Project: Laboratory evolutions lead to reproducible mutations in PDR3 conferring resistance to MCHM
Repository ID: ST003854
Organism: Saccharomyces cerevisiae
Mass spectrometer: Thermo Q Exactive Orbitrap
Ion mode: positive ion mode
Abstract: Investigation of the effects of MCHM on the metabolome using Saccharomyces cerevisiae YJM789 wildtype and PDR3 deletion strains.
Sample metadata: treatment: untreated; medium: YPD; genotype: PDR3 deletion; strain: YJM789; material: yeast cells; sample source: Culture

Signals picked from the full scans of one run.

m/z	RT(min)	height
216.098	1.25	4.4e5
552.296	1.25	3.9e5
252.109	1.25	3.4e5
90.977	1.25	3.4e5
77.039	1.25	3.3e5
198.160	1.25	2.4e5
130.092	1.25	2.0e5
404.256	1.25	2.0e5
344.316	1.25	1.9e5
116.144	1.25	1.5e5
130.065	1.25	1.5e5
103.070	1.25	1.1e5
186.987	1.25	1.1e5
57.071	1.25	8.8e4
118.066	1.27	2.1e6
103.055	1.27	8.3e5
340.261	1.27	7.3e5
179.118	1.27	7.1e5
144.081	1.27	7.1e5
150.078	1.27	4.7e5
90.056	1.27	3.0e5
224.012	1.27	2.1e5
212.103	1.27	1.9e5
456.368	1.27	1.8e5
120.102	1.27	1.3e5
193.134	1.27	1.1e5
401.266	1.27	1.1e5
115.087	1.27	9.2e4
274.104	1.28	1.1e6
302.098	1.28	6.4e5
255.171	1.28	3.6e5
372.347	1.28	2.6e5
365.192	1.28	2.1e5
285.335	1.28	1.3e5
134.118	1.28	1.1e5
146.093	1.28	1.1e5
126.055	1.29	1.2e6
149.071	1.29	4.2e5
544.302	1.29	2.1e5
75.094	1.29	1.7e5
102.132	1.29	1.6e5
111.092	1.29	1.6e5
199.108	1.29	1.6e5
289.154	1.29	1.6e5
103.125	1.29	1.1e5
119.126	1.29	1.1e5
246.243	1.29	1.0e5
106.050	1.29	1.0e5
171.186	1.31	2.4e6
100.113	1.31	1.9e6
470.225	1.31	1.7e6
83.058	1.31	6.6e5
131.095	1.31	6.2e5
259.006	1.31	4.7e5
492.207	1.31	4.4e5
229.093	1.31	4.3e5
262.038	1.31	3.1e5
307.123	1.31	2.4e5
169.170	1.31	2.2e5
235.170	1.31	1.4e5
371.156	1.32	1.7e6
262.098	1.32	8.6e5
243.157	1.32	3.6e5
115.076	1.32	3.1e5
247.111	1.32	1.9e5
61.049	1.32	1.6e5
528.270	1.32	1.4e5
145.076	1.33	9.9e5
110.522	1.33	5.3e5
152.022	1.33	5.1e5
393.138	1.33	4.5e5
194.118	1.33	4.1e5
130.093	1.33	3.8e5
302.150	1.33	3.7e5
114.071	1.33	3.3e5
326.208	1.33	3.2e5
176.128	1.33	2.7e5
160.026	1.33	2.5e5
264.113	1.33	2.4e5
145.109	1.33	2.2e5
137.071	1.33	2.0e5
275.258	1.33	1.7e5
112.520	1.33	1.4e5
123.056	1.33	1.1e5
743.252	1.33	1.0e5
58.066	1.35	1.3e6
302.171	1.35	8.7e5
307.033	1.35	8.6e5
267.145	1.35	8.2e5
127.098	1.35	6.8e5
134.045	1.35	6.5e5
113.518	1.35	6.2e5
243.109	1.35	6.1e5
89.507	1.35	5.7e5
395.203	1.35	5.3e5
159.025	1.35	4.3e5
504.212	1.35	4.3e5
180.539	1.35	4.2e5
126.066	1.35	3.5e5
160.524	1.35	2.7e5
569.381	1.35	2.3e5
213.983	1.35	2.2e5
185.989	1.35	2.0e5
157.989	1.35	1.7e5
175.119	1.35	1.7e5
179.539	1.35	1.7e5
170.533	1.35	1.6e5
181.038	1.35	1.3e5
381.187	1.36	9.0e5
203.053	1.36	7.5e5
98.985	1.36	6.5e5
148.061	1.36	6.3e5
289.140	1.36	5.8e5
98.513	1.36	5.6e5
130.534	1.36	4.9e5
183.087	1.36	4.2e5
172.957	1.36	3.1e5
385.183	1.36	3.0e5
324.059	1.36	2.8e5
391.284	1.36	2.6e5
272.160	1.36	2.6e5
181.537	1.36	2.0e5
59.074	1.37	2.0e6
279.171	1.37	8.6e5
177.135	1.37	5.4e5
114.517	1.37	3.9e5
129.066	1.37	1.3e5
319.060	1.39	1.5e6
219.207	1.39	1.3e6
130.050	1.39	1.1e6
229.166	1.39	1.0e6
244.177	1.39	7.2e5
274.140	1.39	4.6e5
221.186	1.39	3.0e5
191.150	1.39	3.0e5
215.151	1.39	2.5e5
469.203	1.39	2.3e5
84.045	1.39	1.6e5
133.099	1.40	1.2e6
89.507	1.40	6.4e5
299.161	1.40	5.6e5
232.143	1.40	4.9e5
248.174	1.40	4.8e5
414.046	1.40	1.6e5
306.081	1.41	1.7e6
158.040	1.41	8.5e5
190.107	1.41	5.7e5
157.046	1.41	5.6e5
154.990	1.41	5.4e5
158.060	1.41	5.3e5
98.985	1.41	5.1e5
219.077	1.41	4.9e5
109.023	1.41	4.8e5
318.182	1.41	4.8e5
342.239	1.41	4.5e5
155.082	1.41	3.5e5
181.095	1.41	2.7e5
111.523	1.41	2.6e5
131.101	1.43	2.3e6
499.215	1.43	2.2e6
145.050	1.43	1.0e6
204.087	1.43	8.2e5
85.029	1.43	5.1e5
114.072	1.43	4.7e5
83.072	1.43	3.1e5
86.072	1.44	1.0e6
175.087	1.44	8.2e5
55.055	1.44	5.6e5
351.177	1.45	1.8e6
77.039	1.45	1.8e6
243.157	1.45	1.5e6
107.050	1.45	1.4e6
249.107	1.45	1.3e6
174.039	1.45	1.2e6
57.022	1.45	1.1e6
91.055	1.45	1.0e6
75.032	1.45	9.6e5
69.070	1.45	8.0e5
73.029	1.45	7.3e5
79.055	1.45	7.2e5
177.075	1.45	6.9e5
253.127	1.45	6.6e5
74.024	1.45	5.3e5
55.019	1.45	4.3e5
91.381	1.45	4.0e5
51.024	1.45	3.5e5
148.097	1.47	2.2e6
328.223	1.47	9.7e5
115.076	1.47	4.8e5
74.061	1.48	2.0e6
87.093	1.48	4.3e5
156.077	1.48	3.6e5
167.093	1.49	2.2e6
140.082	1.49	1.5e6
182.985	1.49	1.4e6
146.060	1.49	1.3e6
209.092	1.49	1.2e6
200.069	1.49	8.1e5
364.342	1.49	6.2e5
110.522	1.49	5.4e5
